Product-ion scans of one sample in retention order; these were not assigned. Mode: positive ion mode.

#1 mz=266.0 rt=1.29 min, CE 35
249.1(999)

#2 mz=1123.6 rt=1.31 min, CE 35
994.5(70)
995.6(48)
1065.6(999)
1066.6(623)
1067.7(219)
1105.6(243)
1106.6(147)
1107.8(55)

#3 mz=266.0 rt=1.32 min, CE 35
249.0(999)

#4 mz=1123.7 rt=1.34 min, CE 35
994.6(70)
995.6(42)
1065.6(999)
1066.6(654)
1067.7(201)
1105.7(254)
1106.7(160)
1107.7(60)

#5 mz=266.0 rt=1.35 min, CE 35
249.0(999)

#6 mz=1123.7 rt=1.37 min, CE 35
994.6(75)
995.6(57)
1065.6(999)
1066.6(584)
1067.6(176)
1105.6(231)
1106.6(156)
1107.6(57)

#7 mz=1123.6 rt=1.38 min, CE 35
994.6(68)
995.6(41)
1065.6(999)
1066.7(608)
1067.6(146)
1105.6(234)
1106.7(152)
1107.8(41)

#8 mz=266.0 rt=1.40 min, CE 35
249.1(999)

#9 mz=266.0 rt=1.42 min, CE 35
249.1(999)

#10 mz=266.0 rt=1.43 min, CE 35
249.1(999)

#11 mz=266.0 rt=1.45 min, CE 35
249.1(999)

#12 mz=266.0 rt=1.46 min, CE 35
249.1(999)

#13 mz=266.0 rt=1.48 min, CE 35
249.1(999)

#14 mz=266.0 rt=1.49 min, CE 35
249.0(999)

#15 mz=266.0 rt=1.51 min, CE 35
249.1(999)

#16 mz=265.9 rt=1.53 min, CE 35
249.1(999)

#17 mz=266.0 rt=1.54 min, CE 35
249.0(999)

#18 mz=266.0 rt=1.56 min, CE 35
249.1(999)

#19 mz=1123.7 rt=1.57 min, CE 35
994.6(79)
995.6(46)
1065.6(999)
1066.6(651)
1067.6(214)
1105.6(230)
1106.6(167)
1107.7(49)

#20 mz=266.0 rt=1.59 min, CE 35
249.0(999)

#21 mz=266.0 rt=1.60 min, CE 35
249.1(999)

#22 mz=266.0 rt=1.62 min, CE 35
249.1(999)

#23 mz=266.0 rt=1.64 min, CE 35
249.1(999)

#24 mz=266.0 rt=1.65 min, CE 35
249.1(999)

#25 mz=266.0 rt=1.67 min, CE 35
249.1(999)

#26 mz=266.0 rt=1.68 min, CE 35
249.2(999)

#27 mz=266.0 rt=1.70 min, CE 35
249.1(999)

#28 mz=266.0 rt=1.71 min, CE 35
249.1(999)

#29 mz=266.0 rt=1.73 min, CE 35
249.2(999)

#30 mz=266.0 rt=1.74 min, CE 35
249.0(999)

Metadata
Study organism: Lotus japonicus
Instrument: LTQ-FT (Thermo Fisher Scientific)
Sample: tissue: flower; organism: Lotus japonicus; ecotype: MG-20
Project: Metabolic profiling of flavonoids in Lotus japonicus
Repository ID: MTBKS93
